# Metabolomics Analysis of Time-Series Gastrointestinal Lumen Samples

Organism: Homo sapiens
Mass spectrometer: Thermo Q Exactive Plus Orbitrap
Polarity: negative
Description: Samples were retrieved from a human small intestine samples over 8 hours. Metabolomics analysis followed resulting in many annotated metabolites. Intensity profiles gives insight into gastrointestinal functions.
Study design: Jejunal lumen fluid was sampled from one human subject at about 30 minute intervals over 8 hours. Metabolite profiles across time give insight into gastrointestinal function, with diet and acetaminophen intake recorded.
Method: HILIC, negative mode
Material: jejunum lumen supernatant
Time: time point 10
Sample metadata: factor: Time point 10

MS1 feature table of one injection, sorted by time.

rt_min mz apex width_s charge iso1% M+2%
7.92 225.0604 6.8e5 5 1 10 -
7.92 71.0122 2.9e5 1 - - -
7.92 124.1202 2.6e5 6 - - -
7.92 143.0333 1.9e5 5 1 5 -
7.92 323.0972 1.1e5 10 1 20 -
7.92 227.0760 1.0e5 6 - - -
7.92 113.0227 4.1e5 6 1 5 -
7.92 119.0333 3.5e5 1 - - -
7.92 101.0228 2.8e5 3 - - -
7.92 656.8837 2.2e5 12 - - -
7.92 131.0333 1.3e5 8 - - -
7.93 299.0973 4.2e5 5 1 11 -
7.93 180.0651 1.1e5 5 - - -
7.93 253.0919 2.0e5 5 - - -
7.93 119.0333 2.6e5 1 1 5 -
7.93 71.0122 2.4e5 4 - - -
7.93 87.0072 1.6e5 3 - - -
7.94 114.9882 1.7e5 3 - - -
7.94 133.0490 1.2e5 5 - - -
7.94 113.0073 8.4e4 2 - - -
7.95 124.1203 2.6e5 4 1 9 -
7.95 116.0700 1.5e5 9 - - -
7.95 345.1767 1.2e5 3 1 18 -
7.96 177.0179 9.4e4 3 1 9 -
7.96 257.0769 4.4e5 4 1 11 -
7.98 259.1290 5.1e5 2 1 12 -
7.98 205.0639 1.6e5 3 1 11 -
7.98 260.0225 1.4e5 3 1 11 -
7.99 87.0072 4.4e5 2 - - -
7.99 455.1392 3.3e5 2 1 18 -
7.99 119.0333 2.3e5 3 1 6 -
7.99 101.0228 2.2e5 3 - - -
7.99 423.2348 1.2e5 6 1 23 -
7.99 132.8662 1.1e5 1 - - -
7.99 501.1446 9.0e4 2 1 18 -
7.99 201.0366 9.0e4 3 - - -
8.00 332.1816 5.6e5 3 1 15 -
8.00 115.9191 2.5e5 12 - - -
8.00 251.1027 1.6e5 2 1 12 -
8.00 293.1133 1.1e5 2 1 18 -
8.00 139.0497 9.6e4 2 - - -
8.00 215.0315 6.8e5 2 1 6 33
8.00 100.9320 4.4e5 3 - - -
8.00 116.9269 2.0e5 2 - - -
8.00 229.0473 1.9e5 2 - - -
8.00 75.0072 1.9e5 6 - - -
8.00 211.1076 1.6e5 6 1 13 -
8.00 144.9219 1.4e5 35 - - -
8.01 132.8662 1.7e5 3 - - -
8.01 172.9565 1.6e5 8 - - -
8.01 350.6535 1.6e5 3 2 39 -
8.01 176.0009 8.9e4 2 - - -
8.02 285.1061 1.2e5 2 - - -
8.02 187.1074 9.2e4 3 - - -
8.03 233.0763 3.8e5 2 1 8 -
8.03 318.1659 2.4e5 2 1 13 -
8.03 285.0540 1.4e5 5 1 14 -
8.03 558.2878 1.4e5 3 1 26 -
8.04 245.1132 4.0e5 2 1 10 -
8.04 116.9269 3.1e5 1 - - -
8.04 288.1555 1.8e5 3 1 16 -
8.04 241.0319 1.4e5 2 - - -
8.04 261.0719 9.3e4 2 - - -
8.04 259.1290 6.2e5 2 1 12 -
8.05 116.9269 2.9e5 4 - - -
8.05 280.1028 1.0e5 2 1 10 -
8.05 65.0129 1.0e5 13 - - -
8.05 316.1503 9.3e4 2 1 16 -
8.05 185.0917 6.2e5 2 1 7 -
8.05 100.9320 4.3e5 5 - - -
8.05 242.0771 2.1e5 2 1 9 -
8.05 292.1294 1.7e5 3 1 18 -
8.05 174.0950 9.6e4 4 - - -
8.05 427.2183 8.7e4 3 1 21 -
8.06 132.8662 1.8e5 2 - - -
8.06 87.0072 2.2e5 5 - - -
8.08 241.0795 1.0e5 3 - - -
8.09 173.0077 2.6e5 3 1 8 -
8.09 267.0825 1.9e5 2 1 9 -
8.09 257.0536 1.7e5 2 - - -
8.09 343.0568 8.9e4 3 - - -
8.09 342.1659 8.6e4 3 1 17 -
8.10 132.8662 1.8e5 2 - - -
8.10 281.1133 1.8e5 2 1 14 -
8.11 171.0396 2.3e5 3 1 6 -
8.11 474.2553 8.7e4 3 1 28 -
8.12 258.1449 2.6e5 3 1 14 -
8.13 259.1290 1.9e5 2 1 14 -
8.13 513.1933 1.5e5 2 1 26 -
8.13 579.1897 5.2e5 3 1 25 10
8.13 324.0802 3.2e5 3 1 13 -
8.13 392.0676 1.0e5 3 - - -
8.14 100.9320 3.6e5 4 - - -
8.15 132.8662 2.1e5 4 - - -
8.15 281.0769 1.5e5 2 1 14 -
8.16 288.1555 5.2e5 3 1 13 -
8.16 403.2184 4.3e5 3 1 18 3
8.16 263.1062 2.2e5 5 1 11 4
8.16 237.0870 1.0e5 3 1 15 -
8.17 144.0286 2.7e5 2 - - -
8.18 130.0605 2.7e5 1 1 7 -
8.18 278.1136 2.0e5 3 1 16 -
8.18 261.0277 1.5e5 3 - - -
8.18 345.1767 1.2e5 3 1 14 -
8.18 288.0351 9.6e4 2 - - -
8.19 227.1026 3.0e5 3 1 12 -
8.19 133.0793 2.0e5 2 - - -
8.19 130.0857 1.1e5 4 - - -
8.19 463.2661 9.6e4 4 1 20 -
8.20 91.0576 5.0e5 3 1 5 -
8.20 130.0606 4.6e5 2 1 4 -
8.20 198.0483 3.5e5 4 1 6 -
8.20 119.0333 2.6e5 4 1 7 -
8.20 201.0671 1.5e5 4 1 16 -
8.20 156.0651 9.6e4 3 - - -
8.20 283.1126 8.3e4 2 - - -
8.21 276.1013 3.3e5 3 1 10 5
8.21 100.9320 3.8e5 6 - - -
8.21 314.0983 2.4e5 2 1 15 -
8.21 177.0390 1.6e5 4 - - -
8.21 311.0974 1.3e5 3 - - -
8.21 656.3610 1.2e5 3 1 38 -
8.21 316.1503 8.4e4 3 - - -
8.22 147.0283 6.4e5 5 1 6 -
8.22 116.9269 5.0e5 4 - - -
8.22 281.1133 4.5e5 2 1 13 -
8.22 119.0333 3.4e5 3 1 6 -
8.22 367.1021 3.2e5 4 1 7 21
8.22 387.1131 2.8e5 4 1 13 -
8.22 185.0917 2.7e5 3 1 9 -
8.22 87.0072 2.7e5 3 - - -
8.22 221.0655 2.4e5 5 1 9 -
8.22 92.0639 2.4e5 2 - - -
8.22 129.0177 2.0e5 6 1 4 -
8.22 61.9868 1.9e5 6 - - -
8.22 448.3053 1.5e5 6 1 25 -
8.22 263.0763 1.5e5 5 1 12 -
8.22 347.0738 1.3e5 3 - - -
8.22 140.9845 1.1e5 4 - - -
8.22 278.9982 1.0e5 3 - - -
8.22 271.0904 1.0e5 2 - - -
8.22 220.0450 9.9e4 2 - - -
8.22 165.0389 9.4e4 4 - - -
8.22 437.2025 9.2e4 2 1 24 -
8.22 277.9916 9.2e4 3 - - -
8.23 352.1026 3.4e5 4 1 27 -
8.23 219.0498 2.7e5 5 1 8 -
8.23 196.0714 2.6e5 2 - - -
8.23 245.0768 2.1e5 2 1 11 25
8.23 349.0894 1.9e5 4 - - -
8.23 215.0315 1.8e5 5 - - -
8.23 285.0540 1.6e5 5 1 12 110
8.23 231.0266 1.4e5 9 - - -
8.23 131.0334 1.3e5 6 - - -
8.23 368.0959 1.3e5 4 - - -
8.23 464.3001 1.2e5 25 1 35 -
8.23 232.0815 1.1e5 2 - - -
8.23 313.1131 9.8e4 4 - - -
8.23 249.0607 8.7e4 4 - - -
8.24 89.0228 5.0e5 5 - - -
8.24 207.0498 2.5e5 8 1 10 -
8.24 248.9595 1.1e5 8 - - -
8.25 298.1009 1.4e5 2 - - -
8.25 132.8662 2.0e5 5 - - -
8.25 266.0903 1.3e5 2 - - -
8.25 375.1872 1.1e5 3 1 19 -
8.26 237.0869 1.4e5 2 - - -
8.26 262.0856 9.9e4 2 - - -
8.26 267.1454 5.8e5 4 1 11 -
8.26 272.0879 9.0e4 3 1 8 -
8.27 330.1660 1.6e5 2 1 12 -
8.27 634.2828 1.5e5 3 1 31 -
8.28 267.0953 1.1e5 3 1 12 -
8.28 297.0817 9.0e4 2 - - -
8.28 321.0822 8.5e4 4 1 15 -
8.29 279.0977 3.4e5 3 1 15 -
8.29 261.0872 9.6e4 2 1 9 -
8.29 618.3091 9.4e4 2 1 30 -
8.29 100.9320 2.8e5 3 - - -
8.30 318.1659 3.0e5 3 1 14 -
8.30 115.9191 1.5e5 22 - - -
8.30 61.9868 1.2e5 5 - - -
8.30 129.0177 9.9e4 3 - - -
8.31 402.1981 3.0e5 2 1 17 -
8.31 221.0048 2.9e5 4 1 5 10
8.31 298.0605 2.2e5 4 1 11 6
8.31 379.1608 1.6e5 3 1 20 -
8.32 275.0531 2.5e5 3 1 7 23
8.34 274.1400 3.0e5 3 1 12 -
8.34 116.9269 2.4e5 2 - - -
8.34 132.8663 2.1e5 5 - - -
8.34 178.9713 9.3e4 4 - - -
8.34 110.9837 3.3e5 3 - - -
8.34 78.9575 2.6e5 1 - - -
8.35 304.1504 3.4e5 3 1 15 -
8.35 235.0749 1.3e5 2 1 11 -
8.35 244.1293 6.0e5 3 1 10 -
8.35 132.8662 1.9e5 4 - - -
8.35 127.0497 1.6e5 3 - - -
8.35 129.0177 9.6e4 2 - - -
8.36 215.1025 4.9e5 3 1 10 -
8.36 116.9272 2.3e5 3 - - -
8.36 339.0921 1.2e5 3 1 13 -
8.36 465.0789 1.2e5 6 1 20 -
8.37 360.1765 5.5e5 2 1 16 -
8.37 373.1716 4.2e5 3 1 16 -
8.38 110.9837 2.7e5 2 - - -
8.38 74.0231 2.7e5 1 - - -
8.39 186.0370 4.4e5 5 1 5 -
8.39 345.1768 9.7e4 5 1 18 -
8.39 176.0081 9.6e4 4 - - -
8.39 171.0760 4.2e5 2 1 7 -
8.39 259.0902 3.9e5 3 1 10 -
8.39 258.9780 3.4e5 4 - - -
8.39 147.0283 3.0e5 15 - - -
8.39 138.9691 2.6e5 2 - - -
8.39 460.1659 2.6e5 4 1 17 -
8.39 75.0072 2.2e5 13 - - -
8.39 122.0745 1.7e5 4 - - -
8.39 129.0177 1.2e5 19 - - -
8.39 346.1609 9.2e4 4 1 16 -
8.40 264.1216 2.7e5 3 1 10 -
8.40 249.0606 2.2e5 3 1 11 -
8.40 191.0684 1.6e5 5 - - -
8.40 308.1242 8.4e4 3 - - -
8.41 163.0597 6.8e5 32 1 7 -
8.41 264.0095 1.2e5 4 1 13 -
8.41 75.0294 9.2e4 2 - - -
8.41 100.9320 3.0e5 13 - - -
8.41 259.0120 1.2e5 3 - - -
8.41 265.0556 1.1e5 2 - - -
8.41 465.1970 1.0e5 4 1 22 -
8.41 61.9868 9.6e4 10 - - -
8.41 182.0557 8.5e4 3 - - -
8.42 89.0228 4.5e5 8 - - -
8.44 574.2826 1.1e5 2 1 20 -
8.45 367.1376 2.3e5 3 1 16 32
8.46 193.0340 2.8e5 5 1 8 -
8.46 260.1243 2.2e5 2 1 15 -
8.46 309.1082 1.7e5 3 - - -
8.46 302.1348 8.7e4 8 1 15 -
8.47 295.0925 2.3e5 3 1 10 -
8.47 501.1924 9.3e4 3 1 47 -
8.48 89.0228 4.4e5 5 - - -
8.48 274.1400 2.9e5 3 1 13 -
8.48 294.1087 1.4e5 3 1 18 -
8.48 75.0072 1.2e5 2 - - -
8.48 230.1135 1.0e5 3 - - -
8.48 372.1876 9.1e4 3 - - -
8.49 292.0966 8.3e4 3 - - -
8.49 545.2185 3.0e5 3 1 23 -
8.51 316.1503 3.7e5 2 1 12 -
8.51 318.1659 1.3e5 3 - - -
8.51 233.9348 1.0e5 50 - - -
8.51 229.9361 2.7e5 50 - - -
8.51 409.0951 2.4e5 5 1 16 -
8.51 101.0228 2.1e5 6 - - -
8.51 188.9402 1.6e5 49 - - -
8.51 236.0765 1.4e5 4 - - -
8.51 505.1761 1.3e5 5 1 27 -
8.52 404.1032 2.6e5 6 - - -
8.52 221.0655 2.4e5 5 1 9 -
8.52 251.0762 1.8e5 5 1 11 -
8.52 332.1453 9.3e4 3 - - -
8.52 157.9297 8.3e4 38 - - -
8.53 89.0228 5.3e5 9 - - -
8.53 232.9304 5.1e5 51 - - -
8.53 233.9288 1.4e5 50 - - -
8.54 281.0868 4.8e5 2 1 12 -
8.54 132.8663 2.2e5 9 - - -
8.54 695.2025 1.4e5 6 1 33 -
8.54 229.0455 1.3e5 3 1 16 -
8.54 365.1453 1.2e5 2 1 22 -
8.54 623.2027 1.2e5 2 - - -
8.54 632.2031 1.1e5 5 1 25 -
8.54 629.2508 1.1e5 2 1 29 -
8.54 143.9504 1.1e5 38 - - -
8.54 323.1116 9.6e4 3 1 13 25
8.54 291.0907 9.4e4 10 - - -
8.54 185.9460 8.6e4 47 - - -
8.55 267.0978 9.3e4 3 1 22 -
8.55 290.0872 6.8e5 15 - - -
8.55 244.1293 4.5e5 3 1 11 -
8.55 455.1006 1.6e5 6 - - -
8.56 132.8663 2.1e5 8 - - -
8.58 116.0701 8.8e4 3 - - -
8.58 112.9840 5.9e5 9 - - -
8.58 213.0865 2.0e5 3 1 11 -
8.58 253.0797 8.5e4 3 - - -
8.59 115.9191 1.1e5 5 - - -
8.60 385.0976 3.3e5 3 1 15 -
8.60 339.0921 2.1e5 4 1 13 4
8.60 375.0686 1.8e5 4 1 18 19
8.61 189.0867 4.0e5 3 1 9 -
8.63 359.1562 2.7e5 3 1 17 -
8.63 340.1269 1.1e5 3 - - -
8.63 377.1063 9.0e4 3 1 15 -
8.63 149.0440 2.8e5 4 - - -
8.64 112.9840 6.3e5 4 - - -
8.64 391.1000 1.1e5 3 1 16 26
8.65 119.0334 8.4e4 20 - - -
8.65 643.3407 1.5e5 2 1 28 8
8.65 375.1873 1.3e5 3 1 16 -
8.65 115.9191 1.1e5 2 - - -
8.66 455.1005 1.1e5 4 1 18 -
8.67 373.1716 1.2e5 4 1 20 -
8.67 288.1191 1.2e5 3 1 15 -
8.68 306.0820 5.6e5 3 1 13 3
8.68 149.0440 4.2e5 3 - - -
8.68 265.0933 2.9e5 3 1 12 -
8.68 232.0249 1.2e5 2 1 11 -
8.68 506.1533 1.1e5 3 1 18 -
8.68 332.1453 9.1e4 5 - - -
8.69 229.0819 3.2e5 3 1 12 -
8.69 172.0874 1.3e5 3 - - -
8.69 245.0421 2.9e5 3 1 8 -
8.70 213.0480 3.0e5 6 - - -
8.71 302.1000 5.6e5 3 1 10 3
8.71 133.0490 3.4e5 3 - - -
8.71 230.1135 2.3e5 2 1 10 -
8.71 242.0787 1.5e5 3 - - -
8.71 402.1633 1.4e5 2 1 14 -
8.72 149.0440 6.8e5 2 - - -
8.72 128.0337 3.1e5 4 1 5 -
8.72 146.0575 1.4e5 3 - - -
8.72 291.1300 1.0e5 3 - - -
8.73 487.1766 6.4e5 5 1 17 4
8.73 149.0854 6.1e5 3 - - -
8.73 313.1120 4.9e5 4 1 10 -
8.73 237.0605 4.7e5 2 1 10 -
8.73 318.1431 3.4e5 3 1 12 -
8.73 543.2769 3.1e5 2 1 22 -
8.73 264.1080 2.9e5 7 1 11 -
8.73 131.0748 1.9e5 3 - - -
8.73 285.9889 1.6e5 5 - - -
8.73 445.2039 1.6e5 2 1 19 -
8.73 331.9942 1.5e5 4 1 20 -
8.73 245.0327 1.1e5 2 - - -
8.73 361.1718 1.0e5 3 - - -
8.73 296.1613 9.6e4 3 - - -
8.73 116.0238 8.8e4 48 - - -
8.73 492.2081 2.7e5 4 1 21 -
8.73 236.0765 1.8e5 5 - - -
8.73 572.2670 1.1e5 2 1 25 -
8.73 146.0443 1.0e5 3 - - -
8.73 543.2027 1.0e5 2 1 30 -
8.74 100.9320 2.6e5 7 - - -
8.74 75.0072 1.3e5 26 - - -
8.74 203.0192 9.1e4 6 - - -
8.74 369.1025 1.8e5 3 1 16 -
8.75 337.0766 6.6e5 3 1 14 3
8.75 357.1768 3.0e5 4 1 16 -
8.75 218.0795 1.4e5 5 - - -
8.76 294.1087 2.9e5 3 1 15 -
8.76 317.1455 1.1e5 3 - - -
8.76 396.1397 9.8e4 2 - - -
8.77 133.0490 4.0e5 3 - - -
8.77 437.1664 3.3e5 3 1 20 -
8.77 444.2087 9.7e4 3 - - -
8.78 116.9269 2.1e5 29 - - -
8.78 275.1045 1.2e5 3 - - -
8.79 242.1136 5.8e5 10 1 11 -
8.79 132.8663 2.0e5 9 - - -
8.79 65.0129 1.4e5 47 - - -
8.79 377.1068 1.1e5 3 1 20 -
8.79 228.0979 1.1e5 7 - - -
8.79 231.0588 1.0e5 3 - - -
8.80 253.1296 5.8e5 4 1 11 -
8.80 237.0605 5.7e5 2 1 9 -
8.80 247.9811 3.1e5 3 - - -
8.80 234.0776 3.1e5 3 1 11 -
8.80 418.1930 2.3e5 2 1 16 -
8.80 75.0294 2.3e5 3 - - -
8.80 244.9622 2.2e5 3 - - -
8.80 330.1296 1.8e5 4 1 14 -
8.80 106.0463 1.6e5 3 - - -
8.80 74.0232 1.6e5 3 - - -
8.80 449.1690 4.5e5 4 1 18 5
8.80 304.1504 3.0e5 3 1 14 -
8.80 446.1501 2.9e5 4 1 23 -
8.80 237.0964 2.9e5 3 - - -
8.80 105.0177 2.0e5 9 - - -
8.80 531.2028 1.6e5 3 1 22 -
8.81 89.0228 4.4e5 9 - - -
8.81 379.1001 1.4e5 3 1 13 30
8.82 254.9807 3.6e5 2 1 7 -
8.82 175.0401 2.2e5 4 - - -
8.82 196.9748 1.4e5 6 - - -
8.82 172.0212 1.2e5 5 - - -
8.82 332.1454 1.1e5 3 - - -
8.82 331.1612 4.9e5 3 1 14 -
8.83 290.1348 4.7e5 3 1 13 -
8.83 267.1454 2.3e5 3 1 13 -
8.83 346.1608 1.0e5 3 1 23 -
8.84 112.9840 4.2e5 9 1 3 -
8.84 288.1192 2.3e5 4 1 15 -
8.84 387.1873 2.3e5 3 1 18 -
8.84 105.0177 2.1e5 6 - - -
8.85 378.0878 1.4e5 7 - - -
8.85 455.1007 1.0e5 3 - - -
